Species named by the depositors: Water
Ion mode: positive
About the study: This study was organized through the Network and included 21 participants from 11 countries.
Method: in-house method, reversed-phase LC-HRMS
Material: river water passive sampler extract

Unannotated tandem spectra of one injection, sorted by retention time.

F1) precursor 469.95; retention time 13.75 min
[216.082, 58]
[216.088, 74]
[433.146, 50]
[433.181, 48]
[437.191, 50]
[437.205, 47]
[437.214, 67]
[437.226, 63]
[438.169, 57]
[440.231, 52]
[440.237, 48]
[440.243, 70]
[440.252, 100]
[440.264, 69]
[441.192, 52]
[443.182, 72]
[445.211, 57]
[445.217, 51]
[446.178, 55]
[446.207, 58]
[447.139, 49]
[447.169, 46]
[452.170, 48]
[453.186, 52]
[458.181, 53]
[459.189, 48]
[462.229, 53]
[463.195, 49]

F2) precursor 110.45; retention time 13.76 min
[51.022, 7]
[51.024, 6]
[53.038, 7]
[53.938, 6]
[55.052, 9]
[55.934, 99]
[56.941, 22]
[57.934, 27]
[58.064, 86]
[59.072, 28]
[59.929, 10]
[60.986, 6]
[62.928, 9]
[65.037, 9]
[67.053, 7]
[67.933, 7]
[67.935, 6]
[71.927, 8]
[71.930, 9]
[72.936, 38]
[77.037, 16]
[77.040, 11]
[79.053, 7]
[79.055, 6]
[80.049, 7]
[81.936, 100]
[91.052, 11]
[91.055, 7]

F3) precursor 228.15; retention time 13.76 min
[55.053, 55]
[71.049, 51]
[77.037, 56]
[79.053, 85]
[91.051, 78]
[91.054, 76]
[93.066, 80]
[93.069, 63]
[95.047, 56]
[99.041, 96]
[99.044, 98]
[105.068, 100]
[107.047, 71]
[107.085, 49]
[109.061, 54]
[115.051, 77]
[119.049, 60]
[119.082, 88]
[121.062, 51]
[128.059, 55]
[129.068, 62]
[159.080, 50]
[163.073, 54]
[181.072, 61]
[181.075, 66]
[183.089, 75]
[189.062, 68]
[189.068, 51]

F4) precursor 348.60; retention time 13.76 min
[109.061, 31]
[121.062, 28]
[123.077, 30]
[135.078, 28]
[150.054, 33]
[164.069, 27]
[235.080, 36]
[249.133, 28]
[271.096, 27]
[322.176, 100]
[329.140, 29]
[329.148, 30]
[331.097, 28]
[331.173, 32]
[332.104, 30]
[333.192, 36]
[336.184, 27]
[336.190, 30]
[340.163, 44]
[340.176, 28]
[340.181, 32]
[340.186, 33]
[340.194, 28]
[341.147, 37]
[342.165, 38]
[342.170, 29]
[343.126, 40]
[344.183, 28]

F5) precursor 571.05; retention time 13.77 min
[133.080, 18]
[133.085, 23]
[512.216, 16]
[517.207, 22]
[517.213, 23]
[517.219, 22]
[517.232, 17]
[518.229, 21]
[519.207, 22]
[527.181, 17]
[527.190, 17]
[530.189, 16]
[533.320, 20]
[535.101, 16]
[535.228, 21]
[536.216, 20]
[544.243, 16]
[550.338, 18]
[553.197, 16]
[555.256, 17]
[555.273, 22]
[555.280, 39]
[555.286, 67]
[555.293, 100]
[556.286, 21]
[556.296, 23]
[556.306, 23]
[561.234, 18]

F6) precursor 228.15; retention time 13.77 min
[71.047, 37]
[79.053, 42]
[91.052, 100]
[93.068, 60]
[93.070, 48]
[99.043, 74]
[105.067, 71]
[107.047, 47]
[115.051, 53]
[115.056, 34]
[117.067, 50]
[119.081, 38]
[119.084, 44]
[121.061, 34]
[121.064, 33]
[128.059, 43]
[129.068, 44]
[131.084, 34]
[133.064, 33]
[135.076, 33]
[145.098, 33]
[159.080, 36]
[163.073, 38]
[181.074, 47]
[181.079, 34]
[183.087, 50]
[183.093, 41]
[189.060, 38]

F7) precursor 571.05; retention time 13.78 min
[89.058, 17]
[133.083, 22]
[517.223, 12]
[517.235, 13]
[522.193, 14]
[522.232, 13]
[523.191, 13]
[524.190, 11]
[533.307, 11]
[533.317, 20]
[533.326, 11]
[541.129, 13]
[541.332, 15]
[545.206, 12]
[553.217, 11]
[555.263, 14]
[555.273, 24]
[555.290, 100]
[555.310, 68]
[556.283, 14]
[556.293, 23]
[556.302, 29]
[556.312, 18]
[556.322, 11]
[557.283, 12]
[557.306, 13]
[557.313, 11]
[559.180, 11]

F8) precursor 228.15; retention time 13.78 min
[55.053, 38]
[71.049, 42]
[77.038, 51]
[79.054, 45]
[91.054, 77]
[93.068, 63]
[93.070, 56]
[99.043, 87]
[105.069, 94]
[107.047, 100]
[107.085, 46]
[109.063, 46]
[115.053, 60]
[119.084, 44]
[121.061, 35]
[121.064, 48]
[128.061, 38]
[129.067, 42]
[133.061, 48]
[133.064, 58]
[159.076, 43]
[159.082, 38]
[160.075, 33]
[161.091, 36]
[163.073, 34]
[183.089, 41]
[186.089, 35]
[195.052, 35]

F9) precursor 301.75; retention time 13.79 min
[103.036, 27]
[107.085, 29]
[132.065, 26]
[142.085, 26]
[145.099, 25]
[147.090, 23]
[159.059, 30]
[159.064, 25]
[161.058, 27]
[161.096, 23]
[175.084, 45]
[178.086, 23]
[181.072, 100]
[181.075, 59]
[183.078, 27]
[196.095, 48]
[196.099, 42]
[199.075, 23]
[211.082, 24]
[243.110, 25]
[243.114, 24]
[245.114, 25]
[296.132, 36]
[296.139, 51]
[296.161, 26]
[297.119, 26]
[297.141, 23]
[298.151, 29]

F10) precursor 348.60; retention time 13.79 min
[105.067, 48]
[109.064, 58]
[119.082, 78]
[121.064, 80]
[123.082, 53]
[135.078, 67]
[201.090, 56]
[254.122, 49]
[268.097, 64]
[322.176, 97]
[322.184, 100]
[328.128, 63]
[328.135, 60]
[336.185, 49]
[336.197, 56]
[340.184, 80]
[343.121, 67]
[343.124, 67]
[343.131, 84]
[343.142, 55]
[344.133, 48]
[344.146, 57]
[344.165, 60]
[344.180, 56]
[344.196, 49]
[345.137, 59]
[346.147, 50]
[346.163, 50]

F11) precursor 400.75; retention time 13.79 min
[111.043, 30]
[286.117, 38]
[372.158, 35]
[373.133, 30]
[374.189, 38]
[375.105, 34]
[375.148, 37]
[375.159, 30]
[376.229, 31]
[376.245, 100]
[376.250, 89]
[376.261, 39]
[377.158, 43]
[377.185, 33]
[381.135, 33]
[381.187, 33]
[384.184, 37]
[384.189, 34]
[386.159, 52]
[386.165, 30]
[386.192, 30]
[387.147, 32]
[387.164, 36]
[388.189, 32]
[388.198, 36]
[391.185, 34]
[399.145, 30]
[399.170, 38]

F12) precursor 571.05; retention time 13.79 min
[89.058, 8]
[133.085, 24]
[133.088, 14]
[177.109, 8]
[512.165, 6]
[514.162, 6]
[514.226, 6]
[521.180, 6]
[522.216, 6]
[527.152, 6]
[527.232, 7]
[528.206, 6]
[529.159, 6]
[533.300, 8]
[533.313, 16]
[533.326, 8]
[535.283, 6]
[541.214, 6]
[545.216, 9]
[555.257, 9]
[555.273, 15]
[555.296, 100]
[556.293, 27]
[556.302, 22]
[556.309, 20]
[557.306, 7]
[557.313, 6]
[565.182, 6]

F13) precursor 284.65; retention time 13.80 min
[98.058, 20]
[105.068, 33]
[107.081, 19]
[114.058, 19]
[119.081, 18]
[123.075, 19]
[124.074, 36]
[132.063, 100]
[134.091, 19]
[134.096, 17]
[135.078, 18]
[135.081, 24]
[136.073, 21]
[145.064, 28]
[145.099, 19]
[147.079, 23]
[159.080, 26]
[160.059, 62]
[160.067, 17]
[160.105, 20]
[160.110, 22]
[160.114, 20]
[173.095, 24]
[181.068, 18]
[222.148, 18]
[260.055, 19]
[260.060, 25]
[282.222, 28]

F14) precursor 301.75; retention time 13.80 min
[103.036, 32]
[124.076, 23]
[129.068, 24]
[132.063, 20]
[132.066, 21]
[138.059, 19]
[138.062, 20]
[138.065, 28]
[142.083, 26]
[143.084, 19]
[151.073, 21]
[159.058, 25]
[163.085, 20]
[175.079, 25]
[175.086, 33]
[178.082, 18]
[181.070, 100]
[196.089, 29]
[196.093, 39]
[211.088, 18]
[239.114, 18]
[243.101, 19]
[294.113, 21]
[296.130, 31]
[296.137, 23]
[296.142, 24]
[297.135, 21]
[297.145, 24]

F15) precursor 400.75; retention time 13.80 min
[137.058, 43]
[175.071, 41]
[224.121, 54]
[224.125, 46]
[372.160, 44]
[373.179, 45]
[375.126, 61]
[375.151, 74]
[375.167, 45]
[375.175, 57]
[375.186, 45]
[376.245, 100]
[376.253, 68]
[379.148, 51]
[379.153, 46]
[379.164, 42]
[380.143, 43]
[382.133, 51]
[382.174, 42]
[384.164, 42]
[387.147, 47]
[387.175, 41]
[387.183, 42]
[389.177, 44]
[390.172, 44]
[392.213, 43]
[393.167, 43]
[396.185, 45]

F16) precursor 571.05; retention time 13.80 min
[89.058, 12]
[133.083, 19]
[133.088, 17]
[145.084, 8]
[177.107, 8]
[177.113, 11]
[189.112, 6]
[516.204, 7]
[517.200, 7]
[517.235, 6]
[521.173, 9]
[533.303, 12]
[533.313, 22]
[533.329, 7]
[535.153, 8]
[541.328, 7]
[545.206, 7]
[549.193, 8]
[550.341, 7]
[555.266, 8]
[555.289, 100]
[555.303, 91]
[556.256, 8]
[556.282, 13]
[556.302, 27]
[556.309, 24]
[558.204, 6]
[559.233, 6]

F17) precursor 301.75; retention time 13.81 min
[87.043, 22]
[89.058, 21]
[103.036, 31]
[105.069, 27]
[131.068, 19]
[131.084, 22]
[132.065, 28]
[138.065, 27]
[143.080, 20]
[159.057, 22]
[161.062, 22]
[161.094, 23]
[163.083, 27]
[169.099, 20]
[175.084, 47]
[175.090, 22]
[175.094, 20]
[181.070, 100]
[181.077, 34]
[185.091, 20]
[196.091, 47]
[196.097, 25]
[196.101, 20]
[239.111, 20]
[294.205, 20]
[295.140, 19]
[296.132, 26]
[296.139, 30]

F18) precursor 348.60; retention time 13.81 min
[107.084, 67]
[121.061, 48]
[121.064, 45]
[143.084, 51]
[175.073, 41]
[192.101, 42]
[223.113, 43]
[235.078, 46]
[249.120, 43]
[322.176, 100]
[322.181, 68]
[328.143, 43]
[329.140, 44]
[330.173, 41]
[332.150, 43]
[332.176, 43]
[335.140, 45]
[336.182, 48]
[337.153, 72]
[337.158, 54]
[338.161, 54]
[342.178, 47]
[343.116, 44]
[343.129, 64]
[343.162, 40]
[344.133, 41]
[345.134, 46]
[346.128, 44]

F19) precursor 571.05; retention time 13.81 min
[133.083, 19]
[133.088, 11]
[177.111, 6]
[513.220, 7]
[518.241, 6]
[528.206, 7]
[530.241, 5]
[531.175, 7]
[533.313, 10]
[535.208, 5]
[535.214, 6]
[535.263, 5]
[536.128, 5]
[539.152, 6]
[540.179, 5]
[541.273, 6]
[545.183, 5]
[555.273, 11]
[555.293, 86]
[555.299, 100]
[556.229, 6]
[556.295, 19]
[556.309, 18]
[557.246, 5]
[557.289, 6]
[557.296, 7]
[557.303, 6]
[563.157, 6]

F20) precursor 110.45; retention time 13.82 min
[51.022, 7]
[53.038, 7]
[53.938, 5]
[55.052, 8]
[55.934, 100]
[56.941, 20]
[57.934, 26]
[58.064, 96]
[59.072, 26]
[59.929, 10]
[60.986, 6]
[62.928, 10]
[65.038, 10]
[65.040, 5]
[67.934, 5]
[69.061, 5]
[69.063, 5]
[70.064, 6]
[71.927, 11]
[72.936, 41]
[77.036, 17]
[79.053, 7]
[80.046, 7]
[80.049, 10]
[81.936, 87]
[91.052, 17]
[105.065, 5]
[105.068, 6]

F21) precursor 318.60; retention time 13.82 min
[105.067, 11]
[138.087, 20]
[138.090, 22]
[155.091, 11]
[162.049, 25]
[162.052, 25]
[163.083, 43]
[173.091, 15]
[181.094, 100]
[182.099, 16]
[199.108, 12]
[212.115, 15]
[212.119, 13]
[239.107, 13]
[307.153, 14]
[310.142, 19]
[310.149, 21]
[310.154, 32]
[310.162, 23]
[311.147, 14]
[311.154, 13]
[311.162, 15]
[313.191, 13]
[314.175, 11]
[315.082, 13]
[315.146, 11]
[316.154, 13]
[316.162, 15]

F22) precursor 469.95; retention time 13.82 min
[89.057, 12]
[103.033, 8]
[103.037, 15]
[133.083, 13]
[133.090, 8]
[393.201, 11]
[393.212, 13]
[442.166, 8]
[442.195, 8]
[444.155, 8]
[445.170, 7]
[450.142, 11]
[450.187, 10]
[451.189, 13]
[451.209, 100]
[452.188, 8]
[452.194, 8]
[452.206, 15]
[452.212, 19]
[452.221, 20]
[452.233, 9]
[453.198, 9]
[455.169, 8]
[456.176, 9]
[464.196, 8]
[467.177, 14]
[467.183, 14]
[467.192, 7]

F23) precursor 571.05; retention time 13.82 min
[89.057, 9]
[133.083, 24]
[513.195, 8]
[514.197, 8]
[514.235, 8]
[518.210, 8]
[519.191, 8]
[521.202, 8]
[521.237, 8]
[524.210, 8]
[531.231, 8]
[533.310, 11]
[533.323, 11]
[539.220, 8]
[539.246, 13]
[541.172, 8]
[541.279, 8]
[543.172, 8]
[555.266, 14]
[555.276, 22]
[555.300, 100]
[555.319, 28]
[556.279, 14]
[556.296, 27]
[556.306, 24]
[556.316, 15]
[565.279, 8]
[567.190, 8]

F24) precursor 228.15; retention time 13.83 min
[55.053, 49]
[77.036, 51]
[77.038, 50]
[79.051, 55]
[79.054, 59]
[86.094, 86]
[91.052, 83]
[93.069, 57]
[105.069, 88]
[107.046, 92]
[107.049, 100]
[109.063, 32]
[115.053, 51]
[117.066, 41]
[119.082, 53]
[119.085, 33]
[121.062, 47]
[129.067, 37]
[131.083, 35]
[133.061, 61]
[133.065, 67]
[143.080, 33]
[145.064, 35]
[159.080, 41]
[159.089, 40]
[179.114, 34]
[196.093, 33]
[196.099, 35]

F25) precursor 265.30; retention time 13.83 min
[91.054, 50]
[105.067, 50]
[105.071, 39]
[107.085, 39]
[114.124, 40]
[115.053, 46]
[117.069, 40]
[119.082, 52]
[121.064, 37]
[129.065, 36]
[131.083, 36]
[131.086, 36]
[141.066, 34]
[143.080, 35]
[143.084, 33]
[145.062, 34]
[145.099, 36]
[157.097, 37]
[161.094, 36]
[169.099, 33]
[171.076, 35]
[201.100, 33]
[213.100, 36]
[257.132, 35]
[260.164, 43]
[260.193, 62]
[260.200, 100]
[260.207, 35]

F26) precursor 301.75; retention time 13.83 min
[103.040, 38]
[105.067, 39]
[119.055, 58]
[119.059, 98]
[132.063, 40]
[132.066, 39]
[134.057, 81]
[134.062, 65]
[143.082, 43]
[157.096, 39]
[159.074, 42]
[175.079, 40]
[175.084, 44]
[181.068, 69]
[181.072, 57]
[181.079, 42]
[195.086, 44]
[195.090, 40]
[196.093, 65]
[196.101, 51]
[198.093, 38]
[212.115, 100]
[212.121, 87]
[296.135, 88]
[296.142, 84]
[297.141, 56]
[300.117, 57]
[300.122, 38]

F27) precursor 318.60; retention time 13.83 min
[105.068, 18]
[119.056, 21]
[119.059, 18]
[134.057, 17]
[134.063, 10]
[150.052, 13]
[162.056, 10]
[163.083, 36]
[163.087, 24]
[181.089, 36]
[181.098, 100]
[182.097, 12]
[182.101, 10]
[212.117, 22]
[212.121, 20]
[213.120, 11]
[307.158, 11]
[310.140, 16]
[310.154, 73]
[310.169, 16]
[310.174, 16]
[311.144, 16]
[311.154, 34]
[311.159, 24]
[313.183, 13]
[313.193, 14]
[315.164, 12]
[316.162, 13]

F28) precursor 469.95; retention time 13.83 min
[89.058, 12]
[89.062, 8]
[103.037, 20]
[103.043, 8]
[133.080, 11]
[133.085, 21]
[177.108, 8]
[393.195, 9]
[393.204, 14]
[429.225, 13]
[429.231, 11]
[429.237, 8]
[437.179, 9]
[440.187, 8]
[446.148, 9]
[446.169, 8]
[451.180, 11]
[451.212, 100]
[452.209, 20]
[452.218, 21]
[452.227, 19]
[453.219, 8]
[464.232, 9]
[467.177, 13]
[467.186, 20]
[467.192, 13]
[467.202, 9]
[468.185, 8]

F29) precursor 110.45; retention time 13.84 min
[51.022, 7]
[53.036, 6]
[55.053, 5]
[55.934, 100]
[56.941, 24]
[57.933, 23]
[58.064, 88]
[59.072, 24]
[59.928, 8]
[59.930, 8]
[62.926, 7]
[62.928, 12]
[65.036, 10]
[65.038, 12]
[67.053, 6]
[67.933, 6]
[68.057, 28]
[69.062, 43]
[69.066, 20]
[70.063, 7]
[70.066, 9]
[71.927, 8]
[72.936, 41]
[77.038, 13]
[80.047, 7]
[81.936, 83]
[91.052, 23]
[96.074, 13]

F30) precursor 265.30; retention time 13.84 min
[91.055, 46]
[105.067, 45]
[105.069, 54]
[117.069, 52]
[119.084, 56]
[129.067, 47]
[129.070, 39]
[131.086, 73]
[135.078, 40]
[138.989, 38]
[138.992, 42]
[143.084, 61]
[145.099, 41]
[147.081, 53]
[155.084, 40]
[157.097, 51]
[157.101, 63]
[159.080, 43]
[160.076, 42]
[182.029, 72]
[182.035, 100]
[184.031, 42]
[185.089, 48]
[195.092, 43]
[198.093, 45]
[260.162, 41]
[260.196, 87]
[260.202, 76]

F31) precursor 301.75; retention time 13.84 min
[94.063, 16]
[119.058, 96]
[131.084, 16]
[132.075, 18]
[132.078, 20]
[134.057, 56]
[134.060, 69]
[146.060, 16]
[149.054, 20]
[150.090, 17]
[163.073, 19]
[181.064, 22]
[181.068, 43]
[181.081, 17]
[195.084, 30]
[195.088, 29]
[195.092, 17]
[195.095, 21]
[196.091, 19]
[212.113, 100]
[212.119, 69]
[213.122, 21]
[292.143, 25]
[296.130, 16]
[296.135, 30]
[296.139, 21]
[297.141, 29]
[298.138, 20]

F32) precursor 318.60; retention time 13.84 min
[106.065, 8]
[119.056, 25]
[119.059, 25]
[132.075, 7]
[132.078, 8]
[134.058, 20]
[134.062, 15]
[163.083, 11]
[163.087, 12]
[181.091, 15]
[181.096, 32]
[181.100, 16]
[195.092, 7]
[211.112, 7]
[212.111, 23]
[212.115, 36]
[212.119, 28]
[212.123, 13]
[213.118, 8]
[213.124, 8]
[307.158, 8]
[310.152, 100]
[311.157, 30]
[311.169, 12]
[312.155, 8]
[313.186, 11]
[313.193, 8]
[314.185, 7]

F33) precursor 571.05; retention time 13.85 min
[89.057, 26]
[89.059, 20]
[133.082, 35]
[133.085, 40]
[133.090, 25]
[177.108, 19]
[177.115, 22]
[518.216, 19]
[525.258, 21]
[525.271, 25]
[525.284, 54]
[525.290, 52]
[525.297, 33]
[526.282, 19]
[526.288, 19]
[533.316, 22]
[541.263, 22]
[541.283, 29]
[542.234, 23]
[555.270, 20]
[555.276, 44]
[555.296, 100]
[555.306, 57]
[555.313, 40]
[555.323, 36]
[556.286, 26]
[556.299, 30]
[556.312, 34]

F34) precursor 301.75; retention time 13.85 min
[93.055, 9]
[93.058, 9]
[94.060, 10]
[94.063, 17]
[105.071, 9]
[106.063, 13]
[119.058, 70]
[121.062, 11]
[132.078, 14]
[132.083, 9]
[134.058, 64]
[174.088, 13]
[174.092, 10]
[181.066, 18]
[181.072, 26]
[192.101, 9]
[195.088, 20]
[195.094, 19]
[195.097, 9]
[212.117, 100]
[212.127, 23]
[213.112, 9]
[213.118, 20]
[213.126, 10]
[249.124, 9]
[292.145, 13]
[296.139, 11]
[299.140, 9]

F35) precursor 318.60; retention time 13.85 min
[94.062, 6]
[94.066, 8]
[99.042, 6]
[106.065, 5]
[119.058, 29]
[119.061, 28]
[132.079, 5]
[134.055, 19]
[134.060, 21]
[181.092, 6]
[181.098, 5]
[195.094, 9]
[212.109, 12]
[212.115, 32]
[212.121, 29]
[213.116, 6]
[213.122, 7]
[249.122, 4]
[292.143, 7]
[292.147, 7]
[310.154, 100]
[310.157, 100]
[311.139, 5]
[311.152, 20]
[311.159, 29]
[312.155, 6]
[312.163, 5]
[313.191, 6]

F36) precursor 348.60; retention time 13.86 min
[121.064, 48]
[135.076, 48]
[137.056, 53]
[147.074, 46]
[173.093, 50]
[175.073, 51]
[213.092, 44]
[305.109, 42]
[313.104, 62]
[321.136, 49]
[322.176, 68]
[328.120, 54]
[328.130, 100]
[328.150, 46]
[329.133, 42]
[329.143, 43]
[330.173, 49]
[331.125, 46]
[331.153, 45]
[332.114, 47]
[332.158, 44]
[333.131, 53]
[333.154, 42]
[334.259, 48]
[340.181, 43]
[341.153, 46]
[342.160, 45]
[344.185, 43]

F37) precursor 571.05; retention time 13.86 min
[89.059, 16]
[133.083, 23]
[512.190, 10]
[512.219, 10]
[514.168, 10]
[517.152, 10]
[520.167, 10]
[520.334, 12]
[521.244, 12]
[525.290, 100]
[526.298, 30]
[527.287, 13]
[530.141, 12]
[534.228, 11]
[541.270, 38]
[542.270, 13]
[545.180, 11]
[549.196, 12]
[553.174, 12]
[555.300, 40]
[556.306, 19]
[557.227, 18]
[559.187, 11]
[562.209, 10]

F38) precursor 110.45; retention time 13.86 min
[51.023, 3]
[53.037, 4]
[55.053, 3]
[55.934, 53]
[56.942, 11]
[57.934, 13]
[58.064, 50]
[59.072, 17]
[59.928, 4]
[59.930, 3]
[59.932, 3]
[60.985, 4]
[62.927, 5]
[62.929, 4]
[65.037, 7]
[67.053, 3]
[68.057, 61]
[69.062, 100]
[70.066, 8]
[71.929, 5]
[72.936, 22]
[77.037, 8]
[79.051, 3]
[79.941, 3]
[80.049, 4]
[81.937, 46]
[91.052, 20]
[96.072, 29]

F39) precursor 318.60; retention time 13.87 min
[77.037, 3]
[93.055, 4]
[94.066, 5]
[99.044, 3]
[106.062, 3]
[106.065, 3]
[119.059, 25]
[129.068, 2]
[132.075, 4]
[132.079, 4]
[134.058, 18]
[195.090, 6]
[212.119, 26]
[213.116, 5]
[213.124, 6]
[281.086, 3]
[292.135, 3]
[292.140, 4]
[292.147, 5]
[299.102, 2]
[310.154, 100]
[311.142, 4]
[311.157, 25]
[312.148, 3]
[312.153, 4]
[312.158, 4]
[312.165, 3]
[316.154, 3]

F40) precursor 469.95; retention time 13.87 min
[133.083, 40]
[133.088, 48]
[435.156, 36]
[442.180, 41]
[442.189, 36]
[442.198, 44]
[444.181, 38]
[444.214, 49]
[445.152, 36]
[446.204, 41]
[449.166, 49]
[449.190, 39]
[450.169, 44]
[451.200, 43]
[451.206, 85]
[451.212, 100]
[451.230, 41]
[452.191, 40]
[452.215, 49]
[452.224, 40]
[453.201, 41]
[457.166, 39]
[457.184, 38]
[460.182, 37]
[465.195, 41]
[465.222, 35]
[467.162, 38]
[468.173, 48]

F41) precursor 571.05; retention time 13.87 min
[89.059, 7]
[133.085, 12]
[503.304, 6]
[520.328, 4]
[525.268, 20]
[525.287, 100]
[526.269, 7]
[526.275, 18]
[526.288, 26]
[526.298, 17]
[526.304, 12]
[527.287, 6]
[537.234, 4]
[541.240, 5]
[541.253, 8]
[541.260, 8]
[541.270, 11]
[541.279, 10]
[541.286, 9]
[541.296, 6]
[542.256, 5]
[542.273, 5]
[555.293, 5]
[555.299, 5]
[557.220, 11]
[557.227, 11]
[557.233, 11]
[557.243, 5]

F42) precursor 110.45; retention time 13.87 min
[51.022, 3]
[53.037, 2]
[55.051, 2]
[55.054, 2]
[55.934, 39]
[56.941, 8]
[57.934, 9]
[58.064, 36]
[59.072, 10]
[59.930, 3]
[60.984, 3]
[62.927, 4]
[63.021, 2]
[65.038, 5]
[67.933, 2]
[68.057, 69]
[69.063, 100]
[70.063, 4]
[70.066, 6]
[71.927, 4]
[72.937, 18]
[77.037, 5]
[79.054, 2]
[80.048, 3]
[80.051, 3]
[81.937, 33]
[91.052, 12]
[96.074, 27]

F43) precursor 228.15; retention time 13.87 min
[58.064, 6]
[61.010, 5]
[79.053, 5]
[86.096, 66]
[91.052, 8]
[93.070, 5]
[105.067, 7]
[107.049, 5]
[115.053, 5]
[117.067, 5]
[128.059, 5]
[131.083, 4]
[136.059, 14]
[143.072, 23]
[159.083, 8]
[159.089, 15]
[195.090, 83]
[196.097, 100]
[197.101, 11]
[197.105, 11]
[201.098, 9]
[201.102, 9]
[204.098, 9]
[211.108, 13]
[211.121, 89]
[212.121, 9]
[212.127, 13]
[212.132, 7]

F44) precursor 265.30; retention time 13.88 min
[91.052, 3]
[105.065, 3]
[110.996, 3]
[117.069, 3]
[119.084, 5]
[124.074, 3]
[129.065, 4]
[131.083, 3]
[138.992, 36]
[139.996, 4]
[140.001, 3]
[140.987, 11]
[140.991, 11]
[140.994, 8]
[141.991, 3]
[143.082, 4]
[144.078, 4]
[145.064, 3]
[161.092, 3]
[171.115, 3]
[182.034, 100]
[183.034, 6]
[183.040, 7]
[183.116, 4]
[184.033, 26]
[185.036, 3]
[255.109, 3]
[256.129, 3]

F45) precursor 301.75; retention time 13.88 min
[93.055, 9]
[94.064, 23]
[106.063, 7]
[106.066, 8]
[119.059, 87]
[121.061, 7]
[121.064, 7]
[132.063, 8]
[132.078, 16]
[132.084, 8]
[134.057, 57]
[150.090, 6]
[174.086, 8]
[174.092, 8]
[181.070, 10]
[181.074, 9]
[192.097, 7]
[192.103, 7]
[195.090, 20]
[212.115, 100]
[212.130, 14]
[213.116, 11]
[213.120, 13]
[249.124, 7]
[250.134, 6]
[292.143, 22]
[296.137, 12]
[296.144, 8]

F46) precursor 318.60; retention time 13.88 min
[93.054, 3]
[94.062, 6]
[94.064, 6]
[106.065, 4]
[119.059, 26]
[132.079, 4]
[132.083, 4]
[134.058, 17]
[134.067, 4]
[150.091, 3]
[174.088, 4]
[195.088, 7]
[195.092, 6]
[212.109, 8]
[212.115, 29]
[213.116, 5]
[213.120, 6]
[213.124, 5]
[281.082, 3]
[281.096, 4]
[292.140, 6]
[292.145, 4]
[310.154, 100]
[311.157, 22]
[311.161, 21]
[311.174, 5]
[312.163, 3]
[316.184, 4]

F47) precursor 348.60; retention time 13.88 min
[105.072, 51]
[121.062, 87]
[121.065, 75]
[136.078, 51]
[137.056, 45]
[150.052, 44]
[173.095, 49]
[175.075, 45]
[180.062, 48]
[209.094, 45]
[227.107, 53]
[322.176, 58]
[328.120, 80]
[328.127, 79]
[328.135, 47]
[329.143, 47]
[329.151, 50]
[332.148, 100]
[332.153, 100]
[332.181, 46]
[333.141, 49]
[333.159, 47]
[333.164, 45]
[335.166, 47]
[342.178, 44]
[343.165, 45]
[346.165, 50]
[346.194, 44]

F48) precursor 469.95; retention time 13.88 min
[89.057, 100]
[89.059, 72]
[133.083, 90]
[133.086, 81]
[177.111, 40]
[435.214, 61]
[436.176, 36]
[437.182, 67]
[439.145, 39]
[442.180, 35]
[442.201, 37]
[442.228, 35]
[444.178, 49]
[447.172, 39]
[448.188, 41]
[448.199, 36]
[449.154, 38]
[451.156, 38]
[451.215, 38]
[451.230, 34]
[452.194, 37]
[454.169, 36]
[455.157, 34]
[456.173, 34]
[457.136, 35]
[461.185, 35]
[466.207, 41]
[468.222, 37]

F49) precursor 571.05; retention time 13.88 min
[89.058, 5]
[133.085, 10]
[177.111, 4]
[457.124, 3]
[503.307, 7]
[517.165, 3]
[520.324, 4]
[521.266, 3]
[523.259, 2]
[525.252, 5]
[525.284, 100]
[526.262, 5]
[526.285, 22]
[527.297, 5]
[541.263, 10]
[542.270, 3]
[543.254, 3]
[557.227, 9]
[558.221, 3]

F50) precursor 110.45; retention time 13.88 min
[51.023, 3]
[53.938, 2]
[55.053, 3]
[55.934, 33]
[56.941, 6]
[57.934, 7]
[58.064, 31]
[59.073, 8]
[59.929, 3]
[60.986, 2]
[62.928, 3]
[65.037, 6]
[68.057, 71]
[69.063, 100]
[70.066, 5]
[70.068, 5]
[71.927, 3]
[71.930, 3]
[72.936, 16]
[77.036, 5]
[77.038, 5]
[79.053, 2]
[80.049, 2]
[81.936, 31]
[91.052, 10]
[91.055, 7]
[96.074, 31]
[97.078, 2]

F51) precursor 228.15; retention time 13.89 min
[61.009, 11]
[69.068, 6]
[77.037, 6]
[86.096, 52]
[91.052, 8]
[91.055, 7]
[93.068, 6]
[105.069, 7]
[119.033, 6]
[131.083, 6]
[136.060, 30]
[143.072, 25]
[143.080, 5]
[148.058, 6]
[159.089, 13]
[159.092, 13]
[195.090, 92]
[196.099, 100]
[197.101, 10]
[197.105, 8]
[201.098, 7]
[201.102, 7]
[204.096, 5]
[204.100, 9]
[204.104, 8]
[211.108, 12]
[211.121, 91]
[212.125, 10]
